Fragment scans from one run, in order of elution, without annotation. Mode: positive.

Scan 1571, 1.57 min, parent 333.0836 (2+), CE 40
strong (>30%): 333.083
medium (5-30%): 69.034 85.029 97.029 98.976 108.081 109.029 109.084 123.055 127.039 136.062 152.071 153.074 158.997 164.023 182.034 215.409 219.018 236.045 242.055 252.057 263.061

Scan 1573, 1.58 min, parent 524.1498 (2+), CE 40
strong (>30%): 182.034 182.081 191.039 272.065 353.092 362.097 443.123 524.150
medium (5-30%): 85.029 97.029 127.039 136.076 158.996 165.055 170.996 200.044 201.007 219.018 261.028 263.060 434.118 443.625

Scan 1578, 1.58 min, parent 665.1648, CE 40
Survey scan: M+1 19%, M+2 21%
strong (>30%): 665.170
medium (5-30%): 50.937 215.896 215.923 276.997 281.065 300.973 582.423
weak (<5%): 60.970

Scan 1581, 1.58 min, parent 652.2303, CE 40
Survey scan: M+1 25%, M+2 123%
strong (>30%): 213.833
medium (5-30%): 84.045 148.060 213.859 300.945 300.984 607.684

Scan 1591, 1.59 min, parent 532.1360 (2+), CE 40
strong (>30%): 85.029 127.039 145.050 163.060 186.969 277.001 337.022 397.043
medium (5-30%): 91.039 97.029 174.969 198.969 216.706 216.979 234.990 276.004 279.000 280.051 307.011 362.098 370.084 559.095

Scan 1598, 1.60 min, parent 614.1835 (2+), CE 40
strong (>30%): 85.029 127.039 145.050 182.034 191.039 216.551 272.065 362.095 443.123
medium (5-30%): 97.029 146.023 163.060 170.997 200.044 216.525 272.567 279.000 300.975 321.047 339.021 399.042 443.625

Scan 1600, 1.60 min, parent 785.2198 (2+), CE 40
strong (>30%): 184.074 217.585
medium (5-30%): 125.000 147.003 185.076 300.973 650.640
weak (<5%): 123.059 148.919 272.068 279.003 403.527

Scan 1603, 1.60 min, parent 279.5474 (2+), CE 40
strong (>30%): 69.034 85.029 97.029 127.039 145.050 149.023 160.974 186.969 198.969 218.980 234.991 236.991 277.001
medium (5-30%): 118.086 132.958 134.959 172.974 174.969 176.969 188.970 262.128 337.021

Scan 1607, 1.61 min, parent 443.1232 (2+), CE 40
strong (>30%): 191.039 272.065 362.097
medium (5-30%): 73.029 85.029 97.029 127.039 146.023 158.997 161.028 170.997 182.034 182.996 200.044 201.007 219.018 261.028 263.059 272.567 281.071 362.599 443.123

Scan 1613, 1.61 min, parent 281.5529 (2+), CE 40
strong (>30%): 69.034 85.029 97.029 127.039 145.049 191.039 236.991 238.986 279.001
medium (5-30%): 57.034 61.029 69.070 73.029 83.086 176.970 188.969 200.025 200.045 200.970 218.979 220.975 339.022

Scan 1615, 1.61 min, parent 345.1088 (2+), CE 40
strong (>30%): 69.034 85.029 97.029 127.039 145.050 155.019 184.061 215.243 245.050 255.072 264.077
medium (5-30%): 61.029 73.029 91.039 166.050 174.045 183.050 185.029 255.572 264.577 272.066 305.070

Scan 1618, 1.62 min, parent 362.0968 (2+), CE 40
strong (>30%): 85.029 191.039 200.044 272.065 281.071
medium (5-30%): 69.034 73.029 97.029 98.976 127.039 145.049 146.023 158.996 170.997 182.033 182.996 201.007 219.018 261.028 279.039 281.572 362.097

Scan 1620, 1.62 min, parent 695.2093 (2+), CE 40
strong (>30%): 214.003
medium (5-30%): 96.939 100.428 129.230 161.482 170.367 191.039 272.065 300.979 348.904 443.121 443.628 524.147 763.016

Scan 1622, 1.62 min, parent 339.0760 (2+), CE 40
strong (>30%): 176.969 188.969 213.636 272.065 279.001
medium (5-30%): 73.029 97.029 134.959 146.023 148.974 170.997 182.034 189.968 191.039 213.610 218.981 236.990 263.061 272.567 280.004 300.961 309.011

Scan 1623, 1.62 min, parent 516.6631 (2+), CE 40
strong (>30%): 85.029 97.029 127.039 145.049 214.727 245.050 264.077 264.578 305.072 345.102 354.108 354.609
medium (5-30%): 155.019 173.030 174.045 183.050 185.030 214.701 246.054 345.605 435.133 435.634

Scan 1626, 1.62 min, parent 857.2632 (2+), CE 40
strong (>30%): 221.522 221.543 300.970 353.091
medium (5-30%): 240.106 300.908 478.051 709.981 961.999 1080.508

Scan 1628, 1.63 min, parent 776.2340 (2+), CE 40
strong (>30%): 182.034 184.074 191.039 272.066 300.944 300.986 443.124 474.312 524.146 709.483 709.600 1039.144 1375.365 1404.628
medium (5-30%): 108.518 191.891

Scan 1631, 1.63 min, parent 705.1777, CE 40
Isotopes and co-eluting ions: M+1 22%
strong (>30%): 300.940 300.983 705.185
medium (5-30%): 96.892 117.880 318.150 330.687 363.070 543.132

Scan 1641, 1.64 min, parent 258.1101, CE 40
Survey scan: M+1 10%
strong (>30%): 104.107 258.110
medium (5-30%): 60.082 85.029 86.097 97.029 98.976 125.000 127.039 177.023 184.074 190.986 191.039 200.044 232.997
weak (<5%): 69.034 110.976 119.018 128.986 168.018 182.034 208.997

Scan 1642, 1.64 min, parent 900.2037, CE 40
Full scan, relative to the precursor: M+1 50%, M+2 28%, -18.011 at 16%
strong (>30%): 92.873 129.143 180.203 258.193 300.941 300.975 791.608 881.038

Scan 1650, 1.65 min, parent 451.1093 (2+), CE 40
strong (>30%): 69.034 85.029 97.029 127.039 145.050 186.969 277.001 280.052 337.022 397.043
medium (5-30%): 73.029 99.044 174.969 198.969 216.980 234.990 276.003 279.001 279.553 281.052 300.955 307.012

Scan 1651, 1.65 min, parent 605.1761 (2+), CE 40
strong (>30%): 353.091
medium (5-30%): 85.029 97.029 182.033 191.039 201.007 217.523 261.028 263.059 272.065 300.960 353.593
weak (<5%): 97.341 127.039 137.902 146.066 170.034 182.996 191.540 200.043 219.019 268.747

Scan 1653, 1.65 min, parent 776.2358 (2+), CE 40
strong (>30%): 184.073 219.337
medium (5-30%): 123.388 300.951 360.508 443.120 487.032 524.152 659.843

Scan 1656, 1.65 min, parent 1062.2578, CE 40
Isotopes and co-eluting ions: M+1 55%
strong (>30%): 216.146 216.172 300.958
medium (5-30%): 95.938

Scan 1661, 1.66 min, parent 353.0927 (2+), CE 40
strong (>30%): 182.034 191.039 272.065 353.091
medium (5-30%): 57.034 69.034 73.029 85.029 97.029 127.039 146.023 158.996 161.028 170.996 182.997 200.045 201.007 215.896 219.018 261.028 263.060 272.567

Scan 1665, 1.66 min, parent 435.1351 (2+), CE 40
strong (>30%): 85.029 127.039 245.051 264.077
medium (5-30%): 69.034 97.029 145.049 155.019 173.030 174.046 183.051 185.031 254.955 264.578 272.065 272.966 273.082 279.002 300.968 305.070 353.594 354.108

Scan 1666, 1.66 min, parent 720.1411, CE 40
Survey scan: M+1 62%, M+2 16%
strong (>30%): 68.961 84.976 169.925 276.998 300.982

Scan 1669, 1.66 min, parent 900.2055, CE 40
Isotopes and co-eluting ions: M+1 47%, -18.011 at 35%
strong (>30%): 146.971 210.882 300.948 300.981 431.332

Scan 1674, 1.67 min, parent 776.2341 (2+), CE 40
strong (>30%): 216.267
medium (5-30%): 158.322 184.074 216.242 252.277 300.975 310.055 479.740 662.949 686.158 717.830 954.446

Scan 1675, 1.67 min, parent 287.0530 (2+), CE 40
strong (>30%): 85.029 97.029 206.026 217.198 287.050
medium (5-30%): 69.034 81.034 98.976 110.013 119.018 124.991 127.039 144.959 174.019 186.992 191.041 197.021 214.941 217.173 227.973 300.958 393.034

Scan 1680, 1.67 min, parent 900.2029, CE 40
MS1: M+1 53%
strong (>30%): 214.804
medium (5-30%): 74.885 75.007 214.778 300.945 300.985

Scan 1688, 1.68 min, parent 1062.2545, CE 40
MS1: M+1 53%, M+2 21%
strong (>30%): 155.957 269.288 300.961 359.423 505.891 511.782 890.959

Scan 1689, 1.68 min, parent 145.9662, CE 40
strong (>30%): 53.813 62.381 63.452 75.008 119.049

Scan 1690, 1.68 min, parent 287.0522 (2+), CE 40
strong (>30%): 69.034 85.029 206.026 215.494 287.050
medium (5-30%): 57.034 81.034 97.028 98.976 99.044 127.039 144.958 145.049 170.915 174.018 188.925 191.039 196.930 197.021 215.469 248.991 300.957

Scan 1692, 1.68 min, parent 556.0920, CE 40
strong (>30%): 273.997
medium (5-30%): 142.963 155.017 183.966 225.974 275.004 300.965 394.037 476.976

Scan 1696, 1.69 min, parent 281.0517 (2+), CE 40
strong (>30%): 69.034 85.029 97.029 127.039 145.050 236.991 279.001
medium (5-30%): 61.029 73.029 160.975 176.969 188.969 191.039 200.028 200.042 200.969 208.883 214.970 218.979 238.986 309.013 339.022

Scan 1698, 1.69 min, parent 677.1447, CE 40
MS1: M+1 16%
strong (>30%): 98.976 110.976 158.996 170.997 182.998 201.007 219.018 261.030 279.036 300.968 321.050 423.083
medium (5-30%): 133.045 143.002 151.824 184.075 189.008 285.290 340.897 543.121 590.444

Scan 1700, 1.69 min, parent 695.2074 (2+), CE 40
strong (>30%): 217.200
medium (5-30%): 97.362 98.158 128.331 162.796 194.586 213.431 217.226 279.003 300.968 385.266 407.329 1052.196

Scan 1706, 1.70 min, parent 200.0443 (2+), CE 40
strong (>30%): 141.050 156.074 170.996
medium (5-30%): 55.935 73.029 85.029 96.053 97.029 98.976 110.012 110.976 119.018 124.048 128.986 140.047 146.023 158.996 161.028 164.107 182.033 189.007 219.723

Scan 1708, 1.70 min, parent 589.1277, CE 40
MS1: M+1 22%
strong (>30%): 170.998 182.997 201.006 219.019 261.028 277.000 279.039 321.049 423.081
medium (5-30%): 98.976 110.976 132.958 140.986 174.969 186.970 189.007 198.970 234.991 300.969 307.011 337.021 543.122

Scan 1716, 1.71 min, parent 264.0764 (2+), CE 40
strong (>30%): 122.071
medium (5-30%): 57.034 69.034 73.029 85.029 97.029 118.086 119.090 127.039 144.048 145.050 155.019 173.030 174.045 183.050 185.029 245.051 264.076
weak (<5%): 81.045 143.018 153.040 183.552

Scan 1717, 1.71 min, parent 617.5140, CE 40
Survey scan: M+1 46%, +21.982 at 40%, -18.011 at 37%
strong (>30%): 300.967 617.511
medium (5-30%): 67.055 69.071 81.071 95.086 101.916 107.085 109.102 144.166 179.987 567.010 599.504

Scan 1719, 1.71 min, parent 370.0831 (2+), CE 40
strong (>30%): 69.034 85.029 127.039 145.050 214.583 277.000
medium (5-30%): 62.405 97.029 120.966 158.044 174.970 186.969 198.969 216.980 234.991 279.001 300.953 300.992 307.011 337.024 397.042 399.046

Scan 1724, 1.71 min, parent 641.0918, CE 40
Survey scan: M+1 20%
strong (>30%): 98.976 182.998 201.007 219.017 261.028 300.959 316.985 479.038 641.087
medium (5-30%): 53.926 87.100 158.997 170.997 214.954 321.047 334.996 395.686

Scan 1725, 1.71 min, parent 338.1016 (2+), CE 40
strong (>30%): 76.022 209.058 272.065 279.001
medium (5-30%): 84.045 97.029 106.050 130.050 146.026 176.970 182.034 186.969 188.969 191.039 215.339 215.377 221.530 233.060 261.027 278.005 309.012 338.105

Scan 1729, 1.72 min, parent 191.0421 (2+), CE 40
strong (>30%): 114.984 130.979 148.076 177.956
medium (5-30%): 56.966 72.938 88.022 90.948 98.976 105.935 110.976 132.995 144.959 145.065 145.967 146.023 148.990 158.974 162.969 163.977 176.984 176.998

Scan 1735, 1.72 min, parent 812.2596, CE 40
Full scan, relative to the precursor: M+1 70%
strong (>30%): 300.938 300.981 710.622
medium (5-30%): 75.109 101.945 145.097 146.883 163.989 184.074 238.970 700.727 710.488 741.850

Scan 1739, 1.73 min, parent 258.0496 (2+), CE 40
strong (>30%): 104.107
medium (5-30%): 69.034 85.029 86.097 97.029 98.976 119.018 125.000 127.039 145.050 170.997 177.023 182.033 184.073 190.987 191.039 200.044 232.997
weak (<5%): 60.081 128.022 129.102 220.032

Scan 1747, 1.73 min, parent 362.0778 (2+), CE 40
strong (>30%): 85.029 127.039 191.039 200.044 272.066 281.071
medium (5-30%): 69.034 73.029 97.029 98.976 145.050 158.997 170.996 182.034 201.007 215.015 219.018 261.028 272.567 279.001 279.039 281.573

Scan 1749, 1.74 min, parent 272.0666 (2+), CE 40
strong (>30%): 182.033 191.039 200.044 272.065
medium (5-30%): 57.034 69.034 73.029 85.029 97.029 98.976 119.018 127.039 131.018 146.023 158.996 161.028 170.996 182.996 201.007 219.018 261.028 263.060

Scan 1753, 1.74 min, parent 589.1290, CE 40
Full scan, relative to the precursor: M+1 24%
strong (>30%): 170.997 182.997 201.007 216.214 216.241 219.017 261.029 277.001 279.038 321.050 423.079 543.120
medium (5-30%): 98.976 110.976 132.959 158.997 198.969 213.007 285.029 300.968 307.010 363.058

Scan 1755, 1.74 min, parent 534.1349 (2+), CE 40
strong (>30%): 85.029 97.029 127.039 145.050 279.001 280.001 280.996
medium (5-30%): 128.042 163.061 190.966 220.976 221.186 236.991 238.986 309.012 339.023 341.018 399.044 400.042 401.038 562.099 563.088

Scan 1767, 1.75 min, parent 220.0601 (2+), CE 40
strong (>30%): 55.935 58.066 72.081 72.938 85.029 90.948 98.976 110.975 116.963 118.943 135.945 146.023 160.061 161.962 174.112 177.956 187.941 191.972 192.017 200.045 205.951 216.192

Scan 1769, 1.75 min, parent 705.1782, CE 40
strong (>30%): 89.926 299.107 300.971 705.185
medium (5-30%): 63.092 74.105 96.979 287.979 491.506

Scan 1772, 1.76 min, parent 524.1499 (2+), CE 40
strong (>30%): 182.034 191.039 272.065 362.097 443.123 524.150
medium (5-30%): 85.029 97.029 127.039 146.023 170.997 182.081 182.996 200.044 201.007 219.017 261.028 272.567 321.049 353.091 434.118 443.625

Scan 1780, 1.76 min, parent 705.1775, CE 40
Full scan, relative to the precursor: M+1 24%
strong (>30%): 130.154 133.895 300.969 705.181
medium (5-30%): 60.061 74.098 127.902 381.081

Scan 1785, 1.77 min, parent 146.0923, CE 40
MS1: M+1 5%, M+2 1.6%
strong (>30%): 52.986 59.262 61.924 62.370 88.135 113.277 138.318 143.782

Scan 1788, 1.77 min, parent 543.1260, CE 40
strong (>30%): 543.132
medium (5-30%): 381.079
weak (<5%): 84.960 98.976 110.975 128.985 136.061 137.064 158.996 170.997 182.997 201.006 219.018 237.030 261.028 279.039 300.973 321.048 363.065 423.080

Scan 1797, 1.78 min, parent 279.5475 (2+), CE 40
strong (>30%): 69.034 85.029 97.029 127.039 145.049 149.023 198.969 234.990 236.990 277.000
medium (5-30%): 132.958 134.958 160.974 174.968 186.969 210.968 214.970 216.979 218.980 262.128 276.004 337.021

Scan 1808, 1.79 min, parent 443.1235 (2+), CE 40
strong (>30%): 272.065
medium (5-30%): 73.029 85.029 97.029 127.039 146.023 158.996 170.996 182.034 191.039 200.044 201.007 219.018 261.028 272.567 277.001 281.071 362.097 362.599 443.122
weak (<5%): 161.028 182.997

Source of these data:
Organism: Triticum aestivum
Mass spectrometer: Thermo Q Exactive HF-X Orbitrap
Strain: Zhengmai 7698
Method: positive polarity, C18
Extract: 80% methanol
Material: grain
Sample: chromatography: Reversed phase; Thermo Hypersil GOLD C18 (100 x 2.1mm, 1.9um); sample source: wheat grains
Study: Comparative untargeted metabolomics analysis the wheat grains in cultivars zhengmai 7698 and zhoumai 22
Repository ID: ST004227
